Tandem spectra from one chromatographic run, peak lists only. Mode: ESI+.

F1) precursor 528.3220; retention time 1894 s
- {98.9840, 22}
- {104.1079, 29}
- {105.0699, 23}
- {107.0807, 17}
- {120.9665, 29}
- {121.0994, 20}
- {131.0824, 19}
- {133.0990, 31}
- {142.0251, 22}
- {143.0864, 22}
- {146.9825, 17}
- {161.1328, 20}
- {356.2951, 23}
- {363.2881, 26}
- {387.2871, 100}
- {388.2942, 45}
- {469.2668, 18}
- {471.2466, 34}

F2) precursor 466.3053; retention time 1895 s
- {98.9835, 4}
- {109.1013, 3}
- {121.1007, 3}
- {135.1172, 6}
- {142.0238, 3}
- {155.0093, 3}
- {163.1464, 2}
- {173.0209, 3}
- {216.0619, 3}
- {233.2253, 3}
- {251.2364, 3}
- {294.2795, 14}
- {295.2811, 5}
- {325.2741, 100}
- {326.2773, 23}
- {327.2806, 4}

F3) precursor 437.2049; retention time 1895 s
- {94.9086, 10}
- {135.0815, 10}
- {151.9879, 11}
- {157.0191, 18}
- {157.0689, 12}
- {169.0470, 18}
- {183.8000, 11}
- {204.1020, 10}
- {219.0990, 8}
- {246.9483, 13}
- {259.1263, 13}
- {264.2721, 10}
- {303.1203, 100}
- {303.1791, 10}
- {304.1208, 12}
- {326.3347, 10}
- {400.4162, 10}
- {435.2235, 11}

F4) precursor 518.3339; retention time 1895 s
- {104.1090, 18}
- {123.1145, 5}
- {146.9819, 100}
- {147.9810, 4}
- {164.9926, 11}
- {166.0618, 3}
- {184.0747, 39}
- {185.0784, 4}
- {239.2372, 5}
- {257.2469, 6}
- {258.1163, 5}
- {275.2560, 4}
- {313.2737, 64}
- {314.2746, 34}
- {335.2567, 6}
- {459.2477, 36}
- {460.2497, 17}
- {518.3272, 7}

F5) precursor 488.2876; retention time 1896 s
- {120.9661, 12}
- {145.9970, 7}
- {164.0087, 5}
- {176.9916, 6}
- {195.0031, 16}
- {196.0016, 3}
- {325.2747, 46}
- {326.2780, 9}
- {347.2527, 3}
- {365.2684, 8}
- {366.2692, 3}
- {427.2204, 22}
- {428.2238, 3}
- {445.2332, 100}
- {446.2372, 18}
- {447.2349, 4}
- {488.2811, 2}

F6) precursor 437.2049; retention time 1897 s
- {109.1021, 17}
- {111.1195, 19}
- {149.0172, 14}
- {155.0131, 16}
- {213.1151, 14}
- {259.0887, 24}
- {264.2592, 14}
- {303.1202, 100}
- {304.1277, 12}
- {311.2494, 17}
- {322.1248, 14}
- {399.7998, 15}
- {417.0435, 15}

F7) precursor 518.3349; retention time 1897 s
- {104.1064, 18}
- {109.1026, 3}
- {146.9815, 100}
- {148.9872, 4}
- {164.9933, 7}
- {184.0741, 28}
- {206.0591, 4}
- {239.2396, 4}
- {257.2476, 5}
- {275.2562, 3}
- {313.2734, 87}
- {314.2783, 14}
- {315.2789, 4}
- {335.2538, 10}
- {337.2650, 3}
- {369.1955, 3}
- {459.2475, 33}
- {460.2509, 16}

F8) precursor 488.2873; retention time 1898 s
- {120.9665, 18}
- {145.9968, 9}
- {149.1288, 2}
- {164.0092, 4}
- {176.9911, 4}
- {195.0030, 21}
- {195.9994, 2}
- {325.2739, 45}
- {326.2781, 8}
- {347.2539, 4}
- {365.2661, 10}
- {366.2685, 5}
- {427.2215, 22}
- {428.2290, 4}
- {445.2330, 100}
- {446.2350, 19}
- {447.2373, 5}
- {448.2292, 2}

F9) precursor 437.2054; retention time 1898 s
- {109.0980, 10}
- {140.0104, 10}
- {169.0521, 10}
- {184.0723, 10}
- {215.9483, 10}
- {259.0845, 16}
- {266.2828, 10}
- {287.1575, 10}
- {303.1202, 100}
- {304.1246, 30}
- {348.3616, 9}
- {378.2232, 10}

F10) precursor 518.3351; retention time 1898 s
- {104.1066, 7}
- {109.1006, 5}
- {146.9819, 100}
- {147.9857, 2}
- {164.9916, 2}
- {184.0733, 19}
- {239.2369, 5}
- {257.2440, 5}
- {313.2731, 69}
- {314.2771, 17}
- {315.2826, 2}
- {335.2568, 4}
- {336.2624, 2}
- {459.2495, 22}
- {460.2495, 6}
- {461.2607, 2}

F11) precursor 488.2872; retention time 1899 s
- {120.9669, 11}
- {145.9974, 7}
- {176.9915, 4}
- {195.0024, 21}
- {325.2740, 46}
- {326.2758, 13}
- {327.2761, 3}
- {347.2581, 4}
- {365.2655, 9}
- {427.2210, 15}
- {428.2198, 5}
- {445.2329, 100}
- {446.2370, 19}
- {447.2403, 5}

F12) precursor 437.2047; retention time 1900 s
- {142.0242, 9}
- {156.0018, 8}
- {156.1036, 10}
- {157.0639, 8}
- {169.0495, 8}
- {185.8976, 10}
- {185.9897, 11}
- {201.0911, 10}
- {217.0278, 10}
- {259.0925, 23}
- {260.1064, 9}
- {271.9822, 9}
- {303.1197, 100}
- {304.1209, 25}
- {305.1364, 6}

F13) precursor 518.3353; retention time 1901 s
- {104.1077, 5}
- {146.9820, 100}
- {147.9861, 4}
- {164.9918, 9}
- {184.0756, 7}
- {187.1683, 2}
- {221.2267, 2}
- {239.2340, 3}
- {257.2463, 2}
- {313.2740, 96}
- {314.2772, 24}
- {335.2539, 6}
- {459.2484, 28}
- {460.2496, 16}
- {461.2598, 4}

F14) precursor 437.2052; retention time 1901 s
- {104.1062, 13}
- {115.0752, 14}
- {119.0892, 13}
- {124.9991, 15}
- {156.0117, 13}
- {169.0483, 15}
- {174.9946, 15}
- {185.0068, 13}
- {197.0602, 13}
- {201.0883, 14}
- {229.0866, 19}
- {259.0906, 28}
- {294.1397, 15}
- {303.1182, 100}
- {304.1245, 50}

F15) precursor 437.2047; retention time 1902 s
- {102.0534, 12}
- {123.0419, 14}
- {133.0948, 11}
- {155.0819, 13}
- {157.8048, 17}
- {169.0548, 15}
- {199.1337, 14}
- {229.0758, 12}
- {240.0919, 12}
- {259.0924, 33}
- {265.2976, 15}
- {303.1186, 100}
- {304.1233, 42}
- {322.3496, 12}
- {391.2516, 14}
- {434.3281, 11}
- {434.6638, 14}

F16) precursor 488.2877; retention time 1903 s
- {97.0628, 3}
- {120.9665, 26}
- {145.9981, 13}
- {176.9893, 6}
- {195.0031, 14}
- {196.0122, 3}
- {197.0016, 4}
- {228.9976, 4}
- {238.0508, 3}
- {267.0037, 3}
- {325.2730, 62}
- {326.2751, 13}
- {365.2726, 6}
- {427.2217, 21}
- {428.2221, 6}
- {445.2314, 100}
- {446.2335, 32}
- {447.2413, 4}

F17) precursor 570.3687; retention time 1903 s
- {72.0597, 3}
- {103.9753, 2}
- {104.1073, 33}
- {105.1068, 3}
- {146.9810, 15}
- {184.0733, 100}
- {185.0748, 7}
- {258.1095, 3}
- {271.9808, 3}
- {298.3087, 22}
- {299.3175, 5}
- {301.3195, 3}
- {363.2896, 5}
- {387.2876, 3}
- {437.2019, 4}
- {509.2624, 4}
- {552.3467, 6}
- {568.4539, 7}

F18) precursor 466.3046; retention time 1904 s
- {95.0857, 3}
- {107.0883, 5}
- {118.0674, 3}
- {121.1009, 5}
- {124.0203, 3}
- {135.1156, 4}
- {149.1295, 4}
- {155.0096, 5}
- {173.0202, 3}
- {228.9556, 3}
- {233.2246, 4}
- {251.2367, 8}
- {271.8694, 3}
- {294.2767, 14}
- {325.2738, 100}
- {326.2754, 24}
- {327.2798, 7}
- {396.2144, 3}

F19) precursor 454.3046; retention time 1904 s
- {109.1018, 21}
- {111.1150, 5}
- {124.0199, 5}
- {145.1211, 5}
- {151.1493, 5}
- {155.0176, 5}
- {157.0141, 6}
- {166.1644, 5}
- {167.1474, 6}
- {239.2087, 5}
- {239.2366, 9}
- {240.1413, 5}
- {257.2467, 16}
- {270.2819, 5}
- {275.2557, 11}
- {294.2626, 6}
- {313.2733, 100}
- {314.2753, 32}

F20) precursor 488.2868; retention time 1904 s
- {120.0807, 6}
- {120.9659, 27}
- {133.0994, 8}
- {145.9986, 14}
- {176.9946, 18}
- {189.0990, 6}
- {194.9338, 6}
- {195.0026, 30}
- {238.0540, 6}
- {251.9472, 6}
- {291.1978, 9}
- {325.2724, 57}
- {326.2748, 19}
- {424.4084, 7}
- {427.2240, 32}
- {445.2324, 100}
- {446.2372, 29}
- {447.2296, 8}

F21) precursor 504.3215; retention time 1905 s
- {95.0852, 12}
- {109.1017, 9}
- {120.0872, 8}
- {121.1006, 15}
- {131.0834, 6}
- {146.9804, 6}
- {147.1155, 7}
- {149.0990, 6}
- {149.1331, 8}
- {163.1451, 12}
- {173.1317, 10}
- {184.0724, 32}
- {313.2729, 14}
- {363.2889, 100}
- {364.2931, 30}
- {365.2955, 7}
- {437.1891, 18}
- {459.2469, 11}

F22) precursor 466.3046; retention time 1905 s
- {109.1001, 6}
- {121.0849, 6}
- {125.1036, 7}
- {137.1412, 6}
- {151.1434, 7}
- {163.1439, 7}
- {177.0891, 7}
- {181.1253, 6}
- {191.1028, 7}
- {216.0536, 6}
- {235.1365, 7}
- {251.2344, 6}
- {291.2920, 7}
- {294.2784, 13}
- {295.2815, 11}
- {325.2730, 100}
- {326.2769, 36}
- {327.2748, 9}

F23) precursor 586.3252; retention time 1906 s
- {146.9820, 75}
- {149.0973, 6}
- {180.0513, 6}
- {238.9135, 6}
- {240.0981, 8}
- {296.2404, 6}
- {313.2721, 36}
- {314.2784, 9}
- {335.2746, 7}
- {398.2629, 8}
- {441.2794, 13}
- {459.1817, 7}
- {459.2478, 100}
- {460.2552, 19}
- {518.3225, 65}
- {519.3242, 23}
- {520.3219, 9}
- {520.7300, 6}

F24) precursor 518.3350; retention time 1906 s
- {104.1058, 2}
- {146.9818, 100}
- {147.9849, 2}
- {164.9930, 3}
- {184.0720, 3}
- {257.2469, 4}
- {313.2739, 67}
- {314.2764, 14}
- {335.2538, 2}
- {459.2467, 26}
- {460.2479, 8}

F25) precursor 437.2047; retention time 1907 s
- {146.9855, 24}
- {147.1206, 20}
- {158.9934, 14}
- {225.0048, 19}
- {229.1812, 14}
- {243.1762, 14}
- {254.9000, 16}
- {257.1490, 14}
- {266.2927, 16}
- {303.1198, 100}
- {304.1257, 10}
- {403.3936, 14}
- {418.4008, 14}

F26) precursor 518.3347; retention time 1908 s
- {104.1065, 2}
- {109.1005, 3}
- {123.1180, 2}
- {146.9817, 100}
- {147.9866, 4}
- {164.9941, 4}
- {184.0741, 5}
- {257.2486, 3}
- {313.2737, 63}
- {314.2769, 13}
- {459.2467, 25}
- {460.2522, 8}

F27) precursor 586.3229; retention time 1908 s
- {104.1084, 7}
- {136.0723, 6}
- {146.9818, 52}
- {184.0803, 7}
- {257.2575, 7}
- {270.2823, 12}
- {298.3121, 13}
- {313.2733, 32}
- {314.2728, 10}
- {335.2572, 11}
- {371.1388, 6}
- {375.1520, 6}
- {459.2483, 100}
- {460.2495, 25}
- {461.2578, 9}
- {518.3239, 54}
- {519.0167, 8}
- {519.3259, 21}

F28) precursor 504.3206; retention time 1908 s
- {107.0854, 16}
- {121.0993, 14}
- {123.1184, 13}
- {129.0542, 12}
- {146.9809, 16}
- {147.1171, 12}
- {161.1263, 13}
- {175.1450, 14}
- {184.0738, 85}
- {216.0604, 12}
- {303.1297, 17}
- {313.2764, 14}
- {332.2956, 11}
- {361.2816, 12}
- {363.2878, 100}
- {364.2911, 51}
- {365.3058, 13}
- {437.1943, 15}

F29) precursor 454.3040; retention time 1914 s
- {96.0918, 6}
- {98.9828, 6}
- {109.0960, 8}
- {114.1345, 6}
- {155.0113, 9}
- {157.9598, 6}
- {159.1389, 5}
- {163.1516, 7}
- {173.0200, 5}
- {184.0725, 6}
- {239.2349, 13}
- {282.2795, 15}
- {283.2831, 5}
- {313.2731, 100}
- {314.2753, 25}
- {315.2794, 7}
- {451.2237, 6}
- {452.2213, 8}

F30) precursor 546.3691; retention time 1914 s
- {95.0927, 4}
- {104.1067, 46}
- {104.1286, 5}
- {105.1107, 13}
- {109.1022, 4}
- {120.0807, 5}
- {167.9824, 10}
- {168.9825, 5}
- {184.0734, 100}
- {185.0770, 11}
- {207.9992, 10}
- {258.1097, 9}
- {269.0740, 5}
- {282.1199, 5}
- {363.2863, 12}
- {459.2410, 11}
- {460.2567, 14}
- {487.2202, 9}

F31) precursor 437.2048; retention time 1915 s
- {120.0851, 17}
- {129.1022, 16}
- {133.0742, 18}
- {133.1017, 22}
- {149.1338, 17}
- {169.0450, 16}
- {194.0217, 18}
- {210.2228, 21}
- {259.0933, 17}
- {303.1198, 100}
- {304.1351, 14}
- {306.2959, 16}
- {313.2556, 20}
- {367.1740, 16}
- {407.4249, 16}
- {420.4409, 18}

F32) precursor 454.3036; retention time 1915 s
- {95.0828, 6}
- {98.9847, 10}
- {103.0723, 7}
- {109.1056, 6}
- {116.0670, 7}
- {143.0854, 6}
- {153.1298, 5}
- {155.0121, 6}
- {171.1760, 5}
- {177.1686, 7}
- {239.2287, 8}
- {282.2796, 35}
- {313.2729, 100}
- {314.2771, 32}
- {315.2825, 8}
- {436.4192, 6}
- {439.3939, 6}
- {452.2387, 6}

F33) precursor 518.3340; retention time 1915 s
- {104.1063, 24}
- {105.1122, 8}
- {109.1022, 6}
- {119.0806, 6}
- {133.0849, 10}
- {146.9810, 100}
- {184.0754, 30}
- {185.0790, 8}
- {227.0164, 6}
- {249.0304, 6}
- {263.0810, 7}
- {313.2738, 44}
- {314.2791, 16}
- {349.1751, 6}
- {415.2318, 10}
- {459.2484, 63}
- {460.2506, 26}
- {461.2505, 10}

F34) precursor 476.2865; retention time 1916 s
- {120.9662, 24}
- {121.0150, 8}
- {122.0252, 9}
- {145.9976, 9}
- {164.0118, 13}
- {176.9944, 9}
- {195.0029, 27}
- {200.9531, 8}
- {226.9476, 8}
- {237.1010, 8}
- {306.2750, 13}
- {313.2718, 54}
- {314.2780, 25}
- {337.2759, 15}
- {354.2852, 10}
- {415.2241, 23}
- {433.2332, 100}
- {434.2314, 11}

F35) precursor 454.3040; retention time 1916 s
- {97.1020, 7}
- {98.9833, 7}
- {121.0171, 5}
- {138.1396, 5}
- {142.0267, 5}
- {155.0108, 5}
- {199.1619, 5}
- {239.2375, 7}
- {257.2469, 6}
- {275.2564, 8}
- {282.2785, 18}
- {282.3269, 6}
- {283.2824, 11}
- {312.7878, 5}
- {313.2739, 100}
- {314.2751, 25}
- {315.2846, 6}
- {452.2097, 6}

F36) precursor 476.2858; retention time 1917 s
- {120.9655, 22}
- {145.9919, 15}
- {164.0068, 13}
- {176.9933, 14}
- {195.0035, 21}
- {195.9929, 8}
- {243.0183, 8}
- {313.2715, 73}
- {314.2784, 21}
- {314.3333, 8}
- {315.2775, 8}
- {337.2751, 31}
- {338.2798, 9}
- {353.2708, 9}
- {415.2224, 19}
- {416.2295, 11}
- {433.2309, 100}
- {434.2310, 28}

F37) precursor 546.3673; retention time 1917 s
- {96.0178, 7}
- {99.0235, 6}
- {104.1076, 21}
- {105.1096, 9}
- {139.1579, 6}
- {158.9684, 9}
- {183.9271, 6}
- {184.0736, 100}
- {185.0771, 13}
- {185.9926, 6}
- {186.0805, 6}
- {258.1125, 11}
- {281.2823, 6}
- {340.2918, 6}
- {441.2432, 6}
- {459.2429, 12}
- {487.2144, 12}
- {488.2220, 9}

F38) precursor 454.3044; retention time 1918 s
- {95.0859, 5}
- {97.1028, 5}
- {121.1003, 3}
- {142.0243, 5}
- {155.0119, 5}
- {164.0271, 3}
- {173.0230, 11}
- {198.0540, 6}
- {216.0649, 7}
- {223.1390, 3}
- {239.2440, 4}
- {282.2793, 14}
- {283.2794, 6}
- {301.1300, 3}
- {313.2729, 100}
- {314.2754, 19}
- {314.3650, 3}
- {315.2834, 7}

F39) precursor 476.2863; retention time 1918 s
- {95.0850, 9}
- {115.0348, 7}
- {120.9668, 27}
- {146.0009, 8}
- {176.9921, 10}
- {184.0742, 6}
- {195.0017, 23}
- {240.2493, 6}
- {313.2731, 84}
- {314.2754, 18}
- {337.2695, 6}
- {339.2874, 11}
- {353.2708, 9}
- {415.2237, 20}
- {416.2274, 10}
- {433.2319, 100}
- {434.2368, 44}
- {437.1877, 10}

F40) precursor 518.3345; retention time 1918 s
- {104.1076, 67}
- {123.1236, 6}
- {146.9808, 22}
- {147.9852, 8}
- {169.1919, 5}
- {184.0723, 13}
- {226.9466, 4}
- {257.2576, 5}
- {265.0291, 4}
- {313.2745, 35}
- {314.2773, 9}
- {335.2530, 5}
- {457.9218, 4}
- {459.2462, 100}
- {460.2501, 23}
- {461.2492, 7}
- {500.4540, 5}
- {515.3475, 6}

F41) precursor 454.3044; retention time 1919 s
- {95.0877, 3}
- {98.9879, 4}
- {99.0829, 5}
- {99.1205, 3}
- {101.8568, 3}
- {109.1001, 6}
- {123.1192, 3}
- {142.0284, 8}
- {151.1470, 3}
- {155.0088, 7}
- {173.0270, 3}
- {203.9119, 3}
- {239.2360, 5}
- {282.2796, 35}
- {283.2806, 7}
- {313.2734, 100}
- {314.2751, 31}
- {315.2781, 6}

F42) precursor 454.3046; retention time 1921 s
- {98.9849, 4}
- {111.1172, 2}
- {123.1177, 3}
- {127.1467, 2}
- {135.1186, 2}
- {155.0114, 9}
- {173.0240, 4}
- {179.1828, 2}
- {216.0645, 7}
- {239.2368, 7}
- {240.2345, 3}
- {257.2535, 4}
- {282.2774, 15}
- {283.2825, 6}
- {313.2735, 100}
- {313.3372, 2}
- {314.2762, 23}
- {315.2771, 5}

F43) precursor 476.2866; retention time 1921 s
- {105.0720, 4}
- {120.9656, 15}
- {145.9985, 5}
- {164.0097, 6}
- {167.0421, 4}
- {182.0148, 5}
- {195.0028, 20}
- {223.0618, 4}
- {313.2740, 59}
- {314.2771, 21}
- {337.2735, 7}
- {338.2811, 4}
- {353.2697, 6}
- {415.2243, 17}
- {416.2270, 6}
- {433.2329, 100}
- {434.2329, 18}
- {434.3201, 6}

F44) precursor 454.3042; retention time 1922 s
- {109.1019, 4}
- {142.0248, 2}
- {151.1537, 3}
- {155.0108, 7}
- {173.0220, 3}
- {216.0618, 3}
- {239.2364, 5}
- {257.2513, 3}
- {282.2789, 16}
- {283.2830, 4}
- {313.2733, 100}
- {314.2770, 26}
- {315.2805, 3}

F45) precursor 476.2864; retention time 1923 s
- {120.9666, 22}
- {135.0000, 4}
- {145.9981, 9}
- {164.0086, 10}
- {176.9897, 7}
- {195.0024, 25}
- {200.1422, 4}
- {313.2730, 62}
- {314.2787, 8}
- {315.2794, 4}
- {337.2748, 5}
- {339.2851, 4}
- {353.2635, 12}
- {415.2218, 18}
- {433.2325, 100}
- {434.2357, 28}
- {435.2382, 6}
- {459.2585, 4}

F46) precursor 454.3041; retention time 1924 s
- {98.9849, 4}
- {109.1007, 5}
- {123.1159, 3}
- {124.0152, 3}
- {137.1337, 3}
- {155.0103, 4}
- {173.0186, 6}
- {216.0668, 3}
- {239.2402, 6}
- {257.2469, 3}
- {282.2776, 16}
- {283.2764, 2}
- {313.2735, 100}
- {314.2773, 27}
- {315.2831, 6}

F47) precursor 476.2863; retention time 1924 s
- {120.9658, 28}
- {145.9956, 7}
- {164.0070, 8}
- {176.9898, 9}
- {195.0014, 19}
- {239.2319, 7}
- {313.2727, 63}
- {314.2745, 18}
- {335.2562, 6}
- {337.2774, 6}
- {339.2804, 7}
- {353.2644, 13}
- {354.2716, 4}
- {415.2244, 16}
- {416.2254, 7}
- {433.2297, 100}
- {434.2343, 23}
- {434.9291, 4}

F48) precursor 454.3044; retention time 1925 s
- {98.9855, 3}
- {125.1326, 2}
- {155.0108, 4}
- {173.0231, 3}
- {257.2481, 4}
- {282.2777, 11}
- {283.2847, 5}
- {313.2735, 100}
- {314.2775, 18}
- {315.2795, 6}

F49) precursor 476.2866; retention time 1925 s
- {95.0849, 3}
- {120.9674, 10}
- {120.9974, 4}
- {138.9797, 4}
- {145.9982, 3}
- {176.9926, 6}
- {195.0029, 20}
- {313.2733, 40}
- {314.2788, 5}
- {335.2555, 3}
- {337.2743, 5}
- {339.2893, 4}
- {353.2623, 5}
- {415.2211, 11}
- {416.2268, 4}
- {433.2308, 100}
- {434.2350, 21}
- {435.2371, 5}

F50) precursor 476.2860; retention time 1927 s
- {120.9659, 10}
- {137.0086, 2}
- {145.9967, 4}
- {159.0686, 2}
- {164.0071, 8}
- {176.9917, 6}
- {195.0038, 20}
- {313.2738, 43}
- {314.2777, 10}
- {315.2726, 3}
- {335.2622, 4}
- {353.2690, 7}
- {354.2681, 3}
- {415.2212, 18}
- {416.2182, 5}
- {433.2332, 100}
- {434.2364, 20}
- {435.2368, 3}

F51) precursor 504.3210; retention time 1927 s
- {70.1037, 18}
- {93.0712, 17}
- {109.1021, 33}
- {133.1001, 19}
- {135.1162, 18}
- {149.1306, 20}
- {173.1361, 17}
- {184.0718, 18}
- {191.1833, 20}
- {217.9544, 20}
- {265.1510, 17}
- {332.2959, 54}
- {339.2872, 22}
- {340.2945, 23}
- {363.2887, 100}
- {364.2921, 24}
- {365.2980, 18}
- {437.1920, 19}

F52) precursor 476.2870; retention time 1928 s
- {120.9659, 15}
- {122.0265, 4}
- {145.9987, 6}
- {164.0077, 4}
- {176.9931, 5}
- {195.0024, 16}
- {197.0067, 3}
- {313.2736, 48}
- {314.2785, 10}
- {315.2772, 5}
- {337.2730, 7}
- {339.2948, 4}
- {353.2650, 11}
- {354.2706, 4}
- {415.2202, 24}
- {433.2338, 100}
- {434.2366, 16}
- {435.2274, 5}

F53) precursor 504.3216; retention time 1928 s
- {95.0855, 13}
- {105.0699, 20}
- {120.9663, 14}
- {133.1017, 13}
- {135.1182, 21}
- {161.1315, 11}
- {177.1651, 14}
- {184.0744, 16}
- {189.1654, 12}
- {216.0633, 14}
- {275.1465, 11}
- {289.2570, 13}
- {332.2953, 43}
- {339.2892, 11}
- {361.2696, 14}
- {363.2894, 100}
- {364.2903, 42}
- {437.1917, 18}

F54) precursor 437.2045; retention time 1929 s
- {151.1434, 69}
- {174.9946, 69}
- {184.0737, 69}
- {192.9911, 65}
- {195.0864, 90}
- {203.0184, 72}
- {226.9504, 72}
- {227.0882, 83}
- {252.3101, 69}
- {262.1175, 79}
- {269.0118, 72}
- {270.2850, 65}
- {303.1234, 55}
- {304.1252, 69}
- {326.1049, 65}
- {380.3905, 45}
- {405.1804, 100}
- {405.3525, 76}

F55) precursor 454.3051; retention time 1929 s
- {95.0855, 4}
- {98.9839, 3}
- {109.1007, 4}
- {142.0276, 4}
- {155.0102, 8}
- {239.2346, 7}
- {282.2784, 15}
- {283.2802, 3}
- {313.2733, 100}
- {314.2766, 25}
- {315.2774, 3}

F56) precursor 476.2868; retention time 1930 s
- {120.9658, 11}
- {145.9974, 8}
- {164.0093, 7}
- {176.9903, 7}
- {195.0038, 33}
- {313.2736, 58}
- {314.2767, 16}
- {315.2834, 4}
- {335.2581, 5}
- {337.2726, 7}
- {339.2860, 3}
- {353.2648, 12}
- {354.2697, 7}
- {415.2203, 20}
- {416.2281, 4}
- {433.2321, 100}
- {434.2363, 30}
- {435.2380, 7}

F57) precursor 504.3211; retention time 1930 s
- {95.0868, 9}
- {104.1071, 24}
- {105.0678, 9}
- {107.0853, 14}
- {119.0876, 9}
- {120.9675, 14}
- {135.1207, 12}
- {161.1312, 9}
- {163.1462, 14}
- {173.0189, 10}
- {184.0731, 18}
- {271.9844, 12}
- {332.2951, 20}
- {339.2881, 18}
- {363.2884, 100}
- {364.2930, 42}
- {437.1925, 14}
- {459.2542, 10}

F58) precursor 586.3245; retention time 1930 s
- {104.1071, 100}
- {175.0945, 9}
- {199.1335, 6}
- {242.0241, 7}
- {313.2778, 12}
- {337.1012, 6}
- {341.2476, 6}
- {364.2877, 6}
- {390.2727, 6}
- {415.2223, 7}
- {437.1956, 8}
- {438.1932, 8}
- {459.2469, 96}
- {460.2488, 15}
- {462.2581, 6}
- {518.3196, 57}
- {519.3258, 23}
- {520.3207, 7}

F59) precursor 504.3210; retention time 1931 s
- {98.9844, 9}
- {104.1072, 11}
- {107.0859, 11}
- {123.1204, 8}
- {135.1192, 11}
- {167.9858, 8}
- {173.0214, 12}
- {177.1657, 9}
- {184.0722, 18}
- {271.9928, 8}
- {289.2521, 9}
- {332.2912, 23}
- {333.2992, 10}
- {339.2873, 11}
- {363.2893, 100}
- {364.2956, 22}
- {365.2961, 8}
- {437.1924, 13}

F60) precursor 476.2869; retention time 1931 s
- {120.9658, 30}
- {145.9982, 10}
- {151.9859, 3}
- {176.9936, 5}
- {195.0025, 28}
- {196.0056, 3}
- {207.0636, 3}
- {313.2736, 56}
- {314.2789, 12}
- {337.2747, 3}
- {339.2867, 6}
- {353.2684, 11}
- {354.2671, 4}
- {415.2200, 25}
- {416.2285, 8}
- {433.2325, 100}
- {434.2342, 19}
- {435.2399, 4}

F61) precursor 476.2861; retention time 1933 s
- {97.0999, 2}
- {120.9663, 17}
- {164.0088, 4}
- {176.9905, 5}
- {195.0023, 25}
- {196.0017, 3}
- {313.2728, 48}
- {314.2730, 12}
- {315.2788, 4}
- {339.2852, 5}
- {353.2685, 13}
- {354.2723, 3}
- {415.2208, 18}
- {416.2247, 3}
- {433.2332, 100}
- {434.2353, 19}
- {435.2421, 6}
- {476.2791, 3}

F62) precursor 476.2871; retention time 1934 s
- {109.1008, 2}
- {120.9659, 16}
- {145.9974, 8}
- {164.0081, 3}
- {176.9925, 4}
- {195.0029, 25}
- {313.2741, 62}
- {314.2748, 15}
- {315.2761, 5}
- {335.2542, 3}
- {339.2906, 5}
- {353.2675, 9}
- {354.2666, 3}
- {415.2227, 25}
- {416.2256, 3}
- {433.2323, 100}
- {434.2359, 17}
- {435.2397, 5}

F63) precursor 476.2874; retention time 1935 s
- {120.9666, 15}
- {122.0258, 3}
- {145.9978, 5}
- {164.0094, 2}
- {176.9931, 6}
- {195.0019, 32}
- {239.2355, 3}
- {313.2733, 65}
- {314.2769, 12}
- {335.2526, 4}
- {339.2843, 6}
- {353.2634, 8}
- {354.2705, 3}
- {415.2221, 17}
- {416.2254, 4}
- {433.2325, 100}
- {434.2363, 25}
- {435.2370, 7}

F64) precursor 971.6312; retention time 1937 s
- {104.1063, 6}
- {105.1086, 3}
- {459.2453, 6}
- {496.3378, 14}
- {497.3507, 3}
- {498.2514, 4}
- {518.3209, 100}
- {519.3230, 32}
- {520.3297, 4}
- {522.3638, 2}
- {568.3410, 2}

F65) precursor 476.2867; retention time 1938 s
- {120.9657, 17}
- {145.9977, 7}
- {164.0069, 6}
- {176.9928, 4}
- {195.0030, 25}
- {313.2729, 65}
- {314.2764, 12}
- {315.2778, 2}
- {335.2505, 3}
- {339.2905, 8}
- {353.2643, 10}
- {354.2673, 3}
- {415.2192, 15}
- {416.2268, 5}
- {433.2313, 100}
- {434.2345, 23}
- {435.2367, 8}

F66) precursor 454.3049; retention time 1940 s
- {95.0837, 2}
- {109.1021, 3}
- {123.1167, 3}
- {124.0156, 2}
- {155.0098, 9}
- {173.0198, 3}
- {239.2372, 4}
- {257.2485, 3}
- {282.2806, 15}
- {283.2828, 4}
- {313.2736, 100}
- {314.2775, 20}
- {315.2798, 7}

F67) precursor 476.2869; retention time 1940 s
- {109.1012, 4}
- {120.9664, 20}
- {137.1310, 5}
- {145.9964, 4}
- {164.0094, 4}
- {176.9924, 5}
- {195.0027, 20}
- {313.2725, 51}
- {314.2775, 13}
- {315.2792, 3}
- {336.2554, 3}
- {339.2893, 12}
- {353.2678, 4}
- {415.2234, 14}
- {416.2268, 4}
- {433.2321, 100}
- {434.2348, 29}
- {435.2357, 6}

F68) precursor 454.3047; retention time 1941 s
- {95.0862, 2}
- {98.9835, 3}
- {109.1005, 4}
- {123.1168, 4}
- {124.0178, 2}
- {124.1221, 2}
- {155.0096, 6}
- {173.0204, 6}
- {216.0658, 2}
- {239.2386, 3}
- {257.2458, 2}
- {282.2784, 20}
- {283.2813, 3}
- {284.2844, 2}
- {313.2729, 100}
- {314.2776, 21}

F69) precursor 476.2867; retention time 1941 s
- {107.0827, 3}
- {111.1181, 4}
- {120.9652, 15}
- {145.9984, 4}
- {176.9914, 11}
- {195.0032, 18}
- {239.2385, 4}
- {313.2729, 65}
- {314.2775, 12}
- {337.2683, 7}
- {338.2820, 4}
- {339.2878, 17}
- {353.2673, 10}
- {358.2348, 4}
- {415.2222, 17}
- {416.2296, 3}
- {433.2330, 100}
- {434.2350, 21}

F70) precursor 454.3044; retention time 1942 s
- {95.0873, 3}
- {98.9856, 7}
- {109.1021, 7}
- {124.0176, 3}
- {125.1325, 3}
- {128.9553, 3}
- {155.0094, 7}
- {173.0217, 4}
- {216.0665, 4}
- {221.2278, 3}
- {239.2375, 4}
- {257.2483, 3}
- {282.2809, 13}
- {283.2798, 3}
- {313.2740, 100}
- {314.2772, 22}
- {315.2783, 9}
- {322.2530, 2}

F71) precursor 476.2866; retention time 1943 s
- {111.1236, 8}
- {120.9666, 22}
- {121.1024, 12}
- {122.0239, 7}
- {123.1146, 9}
- {146.0007, 12}
- {165.1637, 11}
- {176.9911, 11}
- {195.0033, 31}
- {308.2863, 8}
- {313.2723, 67}
- {314.2770, 14}
- {339.2876, 34}
- {353.2704, 14}
- {358.2494, 9}
- {415.2205, 30}
- {433.2312, 100}
- {434.2388, 21}

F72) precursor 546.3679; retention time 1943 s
- {104.1069, 43}
- {105.1099, 3}
- {124.9991, 8}
- {146.9820, 39}
- {149.1288, 3}
- {177.0916, 3}
- {184.0732, 100}
- {185.0816, 4}
- {339.2852, 20}
- {340.2891, 8}
- {361.2714, 3}
- {363.2903, 4}
- {459.2512, 6}
- {469.2561, 3}
- {485.2657, 7}
- {486.2703, 4}
- {528.3391, 8}
- {544.3397, 4}

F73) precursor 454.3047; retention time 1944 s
- {98.9838, 5}
- {109.1020, 4}
- {125.0190, 6}
- {154.0437, 5}
- {155.0119, 15}
- {173.0223, 4}
- {184.0764, 4}
- {216.0619, 4}
- {257.2462, 10}
- {270.2782, 5}
- {282.2816, 27}
- {313.2732, 100}
- {314.2765, 24}
- {315.2752, 4}
- {339.2196, 5}
- {393.2372, 4}
- {397.1999, 4}
- {435.2604, 5}

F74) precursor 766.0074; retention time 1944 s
- {104.1077, 13}
- {164.0210, 3}
- {184.0723, 3}
- {437.1954, 3}
- {459.2422, 5}
- {460.2542, 4}
- {496.3399, 6}
- {518.3205, 100}
- {518.6266, 2}
- {519.3228, 33}
- {520.1082, 2}
- {520.3325, 8}
- {521.3344, 3}

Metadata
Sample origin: Homo sapiens
Instrument: maXis
Study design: Sputum samples from people with cystic fibrosis are compared with samples from non-CF (healthy) individuals by LC-MS/MS on a maXis instrument. The design supports a comparison of disease groups.
Sample: clinical group: cystic fibrosis; method: maXis instrument, HPLC; material: sputum
Project: CF sputum HPLC CF v non-CF maxis
Tags: Cystic Fibrosis
MassIVE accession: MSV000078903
